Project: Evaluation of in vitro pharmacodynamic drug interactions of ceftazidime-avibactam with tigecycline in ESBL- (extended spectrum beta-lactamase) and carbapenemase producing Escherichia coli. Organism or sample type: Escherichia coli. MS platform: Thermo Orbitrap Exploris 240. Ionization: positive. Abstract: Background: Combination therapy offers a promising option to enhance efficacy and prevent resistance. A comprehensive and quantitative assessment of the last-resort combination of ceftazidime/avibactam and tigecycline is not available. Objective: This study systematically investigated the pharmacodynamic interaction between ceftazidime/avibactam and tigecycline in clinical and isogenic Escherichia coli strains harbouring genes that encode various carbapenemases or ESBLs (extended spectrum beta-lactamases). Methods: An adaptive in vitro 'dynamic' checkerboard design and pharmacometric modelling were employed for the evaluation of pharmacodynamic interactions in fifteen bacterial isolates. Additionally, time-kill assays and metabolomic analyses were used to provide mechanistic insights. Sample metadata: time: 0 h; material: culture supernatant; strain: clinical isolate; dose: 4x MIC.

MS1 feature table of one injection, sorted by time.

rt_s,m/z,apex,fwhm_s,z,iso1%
42,530.3468,8.4e5,4,1,33
42,554.1751,7.8e5,4,1,32
42,507.2709,7.7e5,5,1,33
42,405.2266,7.5e5,6,-,-
42,60.0443,7.0e5,14,-,-
42,778.5153,6.2e5,10,1,53
42,399.2502,5.9e5,5,-,-
42,758.2201,5.0e5,6,1,63
43,228.1955,2.2e6,8,1,17
43,226.1799,1.5e6,8,1,13
43,406.2431,1.5e6,5,1,22
43,468.3889,1.3e6,6,1,20
43,424.3628,1.2e6,6,1,27
43,512.4150,1.2e6,6,1,31
43,556.4411,1.1e6,6,1,32
43,600.4671,8.2e5,6,1,37
43,418.2431,7.9e5,6,-,-
43,269.1381,7.1e5,6,-,-
43,244.1904,6.6e5,8,-,-
43,380.3367,6.4e5,6,-,-
43,357.1904,6.3e5,5,-,-
43,506.2954,6.1e5,6,1,26
43,644.4933,6.0e5,6,1,37
43,475.2968,5.8e5,7,1,35
43,363.3100,5.6e5,6,-,-
43,482.4045,5.5e5,6,1,32
43,336.3256,5.4e5,6,1,24
43,404.2275,5.2e5,6,-,-
43,570.4566,5.1e5,6,1,28
43,438.3785,4.9e5,6,1,21
44,504.3231,9.9e5,7,1,30
44,73.7174,6.2e5,7,-,-
45,680.4789,5.8e6,9,1,47
45,536.1646,4.0e6,7,1,38
45,432.2377,1.8e6,6,1,19
45,280.2631,1.7e6,6,1,18
45,268.2268,1.5e6,6,1,18
45,610.1831,1.1e6,7,1,44
45,702.2122,9.3e5,8,1,60
45,776.2307,6.5e5,8,1,70
45,334.2348,5.5e5,6,-,-
46,338.3413,5.4e6,7,1,24
46,294.2424,2.0e6,7,1,21
46,312.2530,9.7e5,6,-,-
46,322.1580,8.8e5,5,-,-
46,252.2320,6.2e5,5,-,-
46,314.2686,5.8e5,6,-,-
46,336.2505,5.1e5,6,-,-
46,304.2016,5.0e5,6,-,-
47,387.1928,4.5e6,7,1,21
47,326.3777,2.8e6,7,1,23
47,313.2483,1.7e6,6,1,18
47,298.2737,1.0e6,5,1,27
47,292.2269,9.0e5,7,1,18
47,472.3012,5.1e5,4,-,-
47,343.2224,5.0e5,4,-,-
48,304.2995,4.7e6,5,1,18
48,296.2580,3.3e6,7,1,19
48,86.0962,3.0e6,11,-,-
48,299.2326,2.7e6,5,1,16
48,333.2169,2.0e6,4,1,21
48,347.2326,1.6e6,4,1,20
48,341.2068,1.3e6,4,-,-
48,200.1643,9.8e5,5,-,-
48,384.2853,8.9e5,4,1,24
48,418.2696,8.6e5,4,-,-
48,270.3152,8.1e5,5,-,-
48,278.2475,7.2e5,5,-,-
48,298.3465,6.4e5,4,-,-
48,494.5653,6.4e5,8,1,30
48,242.2840,6.2e5,4,-,-
48,310.2372,6.1e5,6,-,-
49,356.2540,3.9e6,4,-,-
49,467.3223,3.5e6,3,-,-
49,327.1911,1.6e6,4,-,-
49,331.2008,1.1e6,4,-,-
49,365.1858,1.1e6,3,-,-
49,181.1333,1.0e6,5,-,-
49,398.2282,9.8e5,5,-,-
49,315.1911,6.6e5,7,-,-
49,352.2226,5.7e5,7,-,-
49,402.2378,5.6e5,6,-,-
50,552.3385,4.0e6,3,-,-
50,305.1856,2.8e6,4,1,11
50,158.1173,2.7e6,6,-,-
50,354.2384,2.7e6,6,1,25
50,368.2539,2.1e6,4,-,-
50,261.1595,2.1e6,4,-,-
50,472.2482,1.6e6,4,-,-
50,358.3675,1.1e6,4,-,-
50,420.2488,9.9e5,4,-,-
50,425.2755,9.5e5,5,-,-
50,414.2597,8.8e5,4,-,-
50,301.2117,6.9e5,5,-,-
50,378.2380,6.2e5,5,-,-
50,381.2149,5.4e5,8,-,-
51,489.3064,4.7e6,4,1,26
51,782.5371,3.9e6,3,1,47
51,392.2539,3.8e6,4,1,26
51,686.4878,3.8e6,3,-,-
51,257.1857,3.8e6,10,1,14
51,784.5532,3.3e6,3,1,45
51,515.3266,2.8e6,3,-,-
51,683.4325,2.8e6,3,1,34
51,683.4688,2.6e6,3,1,36
51,768.5214,2.4e6,5,1,37
51,459.2597,2.4e6,6,1,24
51,505.3015,2.3e6,4,-,-
51,229.1003,2.2e6,11,-,-
51,376.2226,2.1e6,5,-,-
51,558.3276,1.9e6,5,-,-
51,423.2598,1.5e6,6,-,-
51,552.3749,1.5e6,6,-,-
51,193.1697,1.4e6,6,-,-
51,525.3023,1.4e6,4,-,-
51,471.3013,1.4e6,3,-,-
51,669.4171,1.4e6,11,1,28
51,457.2652,1.4e6,6,-,-
51,218.2112,1.2e6,6,-,-
51,385.2805,1.2e6,6,-,-
51,174.1850,1.2e6,4,-,-
51,324.1914,1.2e6,12,-,-
51,699.4641,1.1e6,3,-,-
51,371.1809,1.1e6,4,-,-
51,471.2919,1.1e6,3,-,-
51,386.2283,1.1e6,4,-,-
51,412.2229,1.0e6,4,-,-
51,766.5059,9.2e5,4,-,-
51,721.3868,9.2e5,3,-,-
51,291.1700,8.0e5,13,-,-
51,600.3955,7.8e5,6,-,-
51,408.2594,7.8e5,3,-,-
51,697.4473,7.6e5,4,-,-
51,417.2163,7.3e5,5,-,-
51,689.5065,7.3e5,4,-,-
51,879.5895,6.7e5,4,-,-
51,400.2440,6.5e5,4,-,-
51,228.4166,6.3e5,18,-,-
51,443.2861,6.3e5,3,-,-
51,881.6054,6.2e5,3,-,-
51,719.4686,5.9e5,3,-,-
51,388.2076,5.5e5,4,-,-
51,446.3042,5.3e5,5,-,-
51,326.2435,5.3e5,3,-,-
51,468.2811,5.2e5,8,-,-
51,735.5001,5.1e5,5,-,-
52,471.2808,2.3e6,5,1,23
52,498.3026,1.4e6,5,-,-
52,429.2703,1.3e6,8,1,16
52,553.8005,1.0e6,5,2,71
52,511.2867,1.0e6,5,1,19
52,489.2366,9.9e5,10,-,-
52,442.2657,8.5e5,5,-,-
52,582.3244,7.9e5,5,-,-
52,612.3341,7.0e5,5,-,-
52,454.2653,6.8e5,5,-,-
52,369.1653,5.9e5,7,-,-
52,879.4554,5.3e5,5,-,-
54,303.2136,1.1e6,10,-,-
54,586.2862,1.1e6,7,-,-
54,385.2442,9.6e5,9,-,-
54,376.2550,7.4e5,7,-,-
54,118.0860,4.8e6,20,-,-
54,191.1541,2.6e6,12,-,-
54,411.2597,2.0e6,16,1,21
54,364.1839,1.1e6,7,-,-
54,527.2818,9.9e5,11,1,29
54,433.2420,5.8e5,7,-,-
54,397.2441,5.0e5,19,-,-
55,415.2547,3.5e6,13,1,21
55,497.2711,2.6e6,8,1,21
55,463.2886,2.1e6,9,1,27
55,374.2282,1.5e6,17,-,-
55,213.1231,1.2e6,20,-,-
55,519.2533,6.0e5,5,-,-
55,380.1578,5.9e5,7,-,-
55,431.2497,5.9e5,13,-,-
56,227.1388,2.4e6,15,-,-
56,270.1921,1.7e6,17,-,-
56,261.1229,1.4e6,16,-,-
56,371.2285,1.3e6,18,1,25
56,479.2623,1.2e6,10,-,-
56,440.2498,8.4e5,12,1,31
56,173.1282,7.3e5,17,-,-
56,378.2132,6.2e5,19,-,-
57,255.1700,3.1e6,7,1,17
57,479.2969,1.9e6,13,1,25
57,259.1649,1.5e6,9,-,-
57,321.1805,1.1e6,7,-,-
57,360.1922,8.0e5,20,-,-
57,243.1489,6.4e5,9,-,-
57,243.1701,5.5e5,15,-,-
57,177.1384,4.9e5,12,-,-
58,376.1861,2.7e6,7,1,23
58,584.3280,1.6e6,4,-,-
58,485.2599,1.6e6,5,-,-
58,261.1267,1.1e6,12,-,-
58,360.1584,1.0e6,7,-,-
58,225.1232,9.2e5,15,-,-
58,178.0683,9.1e5,11,-,-
